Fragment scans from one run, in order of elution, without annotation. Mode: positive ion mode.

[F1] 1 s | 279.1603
strong (>30%): 149.023 262.180
medium (5-30%): 220.971 220.889 156.948 252.929 162.929 253.240 104.055 90.027

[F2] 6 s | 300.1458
strong (>30%): 283.255 282.229
medium (5-30%): 240.206 218.963 216.188 128.999 256.023 229.048 142.867 186.178 165.109 214.934

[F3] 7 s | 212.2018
strong (>30%): 153.172 194.180
medium (5-30%): 141.107 72.098 195.066 180.219
weak (<5%): 140.166 171.024

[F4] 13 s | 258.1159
strong (>30%): 240.279 216.090 241.257 199.132 171.017 200.157 198.219 119.123
medium (5-30%): 218.037 88.106 146.045 215.204 156.135 217.154 200.988
weak (<5%): 211.034 128.025 176.188

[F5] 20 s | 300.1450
strong (>30%): 283.189 242.068 256.115 264.131 257.017
medium (5-30%): 273.015 283.810 119.051 158.012 225.942 181.145 240.942 259.058 230.256 175.104 254.227 185.784 243.267

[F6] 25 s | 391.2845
strong (>30%): 149.036 280.314 310.988
medium (5-30%): 375.233 374.361 351.094 328.891 332.110 348.100 306.910 168.152 333.031 279.266 262.131 149.996 336.179 114.098 223.933

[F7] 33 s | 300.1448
strong (>30%): 283.251 282.276 281.311
medium (5-30%): 239.277 100.094 179.000 173.193 259.025 165.132

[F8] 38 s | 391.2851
strong (>30%): 280.100 149.105 310.839 333.890 334.954 330.117 150.060
medium (5-30%): 374.210 332.027 384.342 278.832 306.064 306.886 369.154 364.121 348.030 348.922 357.271

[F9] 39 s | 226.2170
strong (>30%): 167.208 208.156 209.236 166.173 108.114 155.188 168.180
medium (5-30%): 113.105 97.131 156.191 142.138 178.052 122.162

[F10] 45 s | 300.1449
strong (>30%): 283.238 242.124
medium (5-30%): 259.013 220.149 200.007 276.895 257.158 190.230 260.051 242.933 240.297 196.908 199.057 284.139 131.076 285.172 171.102 289.028

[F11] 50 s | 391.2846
strong (>30%): 280.243 149.078 310.964 333.091 166.975 113.124 374.423 279.198
medium (5-30%): 328.964 150.040 375.309 306.913 310.055 308.013 354.419 332.118 335.036 348.902

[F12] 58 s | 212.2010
strong (>30%): 153.141 72.102
medium (5-30%): 141.160 152.161 167.077 154.180 192.843 100.127
weak (<5%): 150.073

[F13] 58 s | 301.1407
strong (>30%): 301.144
weak (<5%): 240.232 128.954 218.865 180.892 112.970 208.852 135.971 184.886 135.093 174.190 178.865

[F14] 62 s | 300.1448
strong (>30%): 283.265 282.165 270.724
medium (5-30%): 198.234 242.058 227.131 159.057 271.886 217.151 239.991 242.756 259.818 257.022 201.228 268.305 259.080

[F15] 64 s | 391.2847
strong (>30%): 280.247 148.998 374.200 150.030 310.934 306.820 334.857 328.803 332.317 279.206 114.125
medium (5-30%): 168.156 331.381 375.231 333.028 366.886 356.418 369.321

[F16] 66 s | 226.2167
strong (>30%): 208.120 167.207
medium (5-30%): 166.080 184.011 209.176 181.190 141.059 171.126 139.841 123.120 218.257 150.192 156.111 122.058
weak (<5%): 198.248

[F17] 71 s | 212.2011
strong (>30%): 153.166
medium (5-30%): 155.197 154.172 195.215 152.131 100.122
weak (<5%): 170.914

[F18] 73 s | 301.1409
strong (>30%): 301.143
weak (<5%): 128.953 240.233 184.888 218.866 218.901 148.032 128.046 299.333 255.924 111.125

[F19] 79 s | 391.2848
strong (>30%): 149.907 374.028 148.981 280.108 306.827 310.905 279.149 332.956 331.883 328.863
medium (5-30%): 308.896 334.851 334.100 375.116 351.150 262.022 369.167 347.689

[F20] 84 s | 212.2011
strong (>30%): 153.150 86.102 141.129 194.206
medium (5-30%): 140.146 166.025 122.067 195.198 170.053 124.157
weak (<5%): 148.183 168.160

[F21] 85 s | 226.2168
strong (>30%): 167.154 168.095 209.221
medium (5-30%): 126.167 140.187 198.211 185.142 124.138 195.107 150.142 136.107 141.140 180.207 139.047 129.010 168.930 181.227 149.105

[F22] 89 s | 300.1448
strong (>30%): 283.197
medium (5-30%): 240.948 282.338 269.052 258.108 257.278 241.964 265.113 255.276 229.166 283.808 177.179 254.189 214.936 253.117 187.037 264.114 242.886

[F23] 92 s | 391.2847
strong (>30%): 280.125 149.076 332.924 311.007 374.101 333.981 150.058 279.085 351.137 330.322
medium (5-30%): 71.079 335.858 334.800 348.171 329.083 371.814 166.976 369.280

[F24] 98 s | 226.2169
strong (>30%): 208.144 209.169 166.114 167.169 86.073 136.081
medium (5-30%): 140.164 181.198 168.203 100.135 128.020 55.067 137.029 205.070 155.995 149.012
weak (<5%): 162.191

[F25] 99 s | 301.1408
strong (>30%): 301.143
weak (<5%): 240.233 128.954 180.902 245.080 218.864 91.074 107.047 101.928

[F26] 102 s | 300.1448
strong (>30%): 283.079 282.264 241.010 264.223
medium (5-30%): 281.174 200.163 243.147 82.040 262.207 231.149 260.233 257.938 203.095 265.154 224.994 112.089 185.111 180.940

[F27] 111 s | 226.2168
strong (>30%): 167.166 208.065 209.179 166.166 184.975
medium (5-30%): 168.109 180.209 192.236 198.250 140.049 182.951 145.110 156.076 150.072 116.070
weak (<5%): 182.169

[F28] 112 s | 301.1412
strong (>30%): 301.143
weak (<5%): 240.232 128.953 218.867 204.939 245.075 239.903 242.832 184.888 98.926 202.872 195.773 228.909 278.003

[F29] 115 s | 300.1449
strong (>30%): 283.244 240.964
medium (5-30%): 239.022 198.037 272.326 273.963 262.798 268.802 260.027 218.944 236.249 139.046 259.213 260.877 212.181 247.171 217.017

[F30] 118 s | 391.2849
strong (>30%): 149.007 310.890 150.096 375.111 278.987 348.120 350.758 306.975 334.961 334.014 113.133
medium (5-30%): 332.905 280.145 262.156 352.187 261.161 349.050 374.199

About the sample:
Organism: Homo sapiens
Mass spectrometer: LTQ Orbitrap Velos
Treatment: Zika virus infection
Method: positive ion mode lipidomics, LC-MS/MS
Time: 48 h post infection
Material: cultured cells (lipid extract)
Strain: Huh7 cell line
Project: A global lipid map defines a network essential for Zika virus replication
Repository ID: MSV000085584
